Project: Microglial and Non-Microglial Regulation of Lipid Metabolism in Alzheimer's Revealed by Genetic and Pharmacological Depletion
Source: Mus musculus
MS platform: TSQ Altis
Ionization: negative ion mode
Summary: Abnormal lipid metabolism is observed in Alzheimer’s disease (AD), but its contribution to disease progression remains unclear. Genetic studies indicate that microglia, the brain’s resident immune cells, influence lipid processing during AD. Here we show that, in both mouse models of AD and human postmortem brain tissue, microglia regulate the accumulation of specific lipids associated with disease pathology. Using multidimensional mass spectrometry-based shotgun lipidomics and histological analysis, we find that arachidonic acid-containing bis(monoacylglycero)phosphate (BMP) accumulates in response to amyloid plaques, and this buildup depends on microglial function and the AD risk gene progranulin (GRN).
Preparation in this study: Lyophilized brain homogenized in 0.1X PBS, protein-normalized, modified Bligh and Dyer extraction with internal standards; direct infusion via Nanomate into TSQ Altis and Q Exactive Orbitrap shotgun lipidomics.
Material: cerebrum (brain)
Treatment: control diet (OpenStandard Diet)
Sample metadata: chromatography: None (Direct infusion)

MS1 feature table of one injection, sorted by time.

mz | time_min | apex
609.0 | 0.20 | 2.1e4
623.2 | 0.20 | 2.0e4
569.2 | 0.20 | 2.0e4
603.3 | 0.20 | 2.0e4
990.7 | 0.20 | 1.9e4
817.2 | 0.20 | 1.9e4
761.4 | 0.20 | 1.9e4
829.4 | 0.20 | 1.8e4
533.3 | 0.20 | 1.8e4
855.4 | 0.20 | 1.7e4
799.6 | 0.20 | 1.7e4
900.5 | 0.20 | 1.7e4
751.5 | 0.20 | 1.7e4
859.4 | 0.20 | 1.6e4
502.2 | 0.20 | 1.6e4
939.1 | 0.20 | 1.6e4
617.3 | 0.20 | 1.6e4
955.2 | 0.20 | 1.6e4
718.3 | 0.20 | 1.6e4
772.0 | 0.20 | 1.6e4
526.6 | 0.20 | 1.5e4
965.4 | 0.20 | 1.5e4
500.3 | 0.20 | 1.4e4
559.6 | 0.20 | 1.4e4
604.4 | 0.20 | 1.4e4
639.4 | 0.20 | 1.3e4
735.3 | 0.20 | 1.3e4
643.5 | 0.20 | 1.3e4
534.3 | 0.20 | 1.3e4
893.7 | 0.20 | 1.3e4
714.3 | 0.20 | 1.2e4
964.5 | 0.20 | 1.2e4
732.4 | 0.20 | 1.2e4
583.2 | 0.20 | 1.2e4
597.5 | 0.20 | 1.2e4
626.4 | 0.20 | 1.2e4
588.6 | 0.20 | 1.2e4
544.6 | 0.20 | 1.1e4
584.4 | 0.20 | 9.8e3
632.3 | 0.20 | 9.5e3
510.7 | 0.20 | 7.7e3
625.8 | 0.20 | 6.5e3
630.3 | 0.20 | 5.5e3
792.5 | 0.22 | 3.2e4
959.0 | 0.22 | 2.6e4
786.4 | 0.22 | 2.6e4
933.6 | 0.22 | 2.4e4
965.0 | 0.22 | 2.4e4
699.4 | 0.22 | 2.3e4
697.4 | 0.22 | 2.3e4
981.4 | 0.22 | 2.3e4
976.5 | 0.22 | 2.2e4
779.9 | 0.22 | 2.2e4
831.4 | 0.22 | 1.9e4
946.4 | 0.22 | 1.9e4
607.2 | 0.22 | 1.8e4
536.2 | 0.22 | 1.8e4
547.3 | 0.22 | 1.8e4
910.6 | 0.22 | 1.8e4
627.0 | 0.22 | 1.7e4
972.3 | 0.22 | 1.7e4
806.5 | 0.22 | 1.7e4
557.3 | 0.22 | 1.7e4
521.3 | 0.22 | 1.6e4
537.1 | 0.22 | 1.5e4
585.4 | 0.22 | 1.5e4
915.0 | 0.22 | 1.5e4
937.4 | 0.22 | 1.5e4
531.4 | 0.22 | 1.5e4
518.3 | 0.22 | 1.5e4
616.3 | 0.22 | 1.4e4
564.2 | 0.22 | 1.4e4
618.8 | 0.22 | 1.4e4
656.4 | 0.22 | 1.4e4
509.3 | 0.22 | 1.3e4
576.2 | 0.22 | 1.3e4
560.5 | 0.22 | 1.2e4
538.2 | 0.22 | 1.2e4
520.3 | 0.22 | 1.1e4
881.7 | 0.22 | 1.1e4
705.5 | 0.22 | 8.3e3
596.6 | 0.22 | 7.9e3
678.5 | 0.23 | 1.4e5
862.7 | 0.23 | 5.1e4
886.6 | 0.23 | 4.5e4
658.3 | 0.23 | 3.3e4
868.8 | 0.23 | 3.2e4
979.4 | 0.23 | 3.0e4
824.6 | 0.23 | 2.8e4
613.2 | 0.23 | 2.6e4
804.4 | 0.23 | 2.6e4
815.5 | 0.23 | 2.4e4
857.8 | 0.23 | 2.3e4
870.1 | 0.23 | 2.3e4
865.4 | 0.23 | 2.3e4
797.2 | 0.23 | 2.3e4
727.6 | 0.23 | 2.3e4
505.0 | 0.23 | 2.2e4
651.4 | 0.23 | 2.1e4
599.4 | 0.23 | 2.1e4
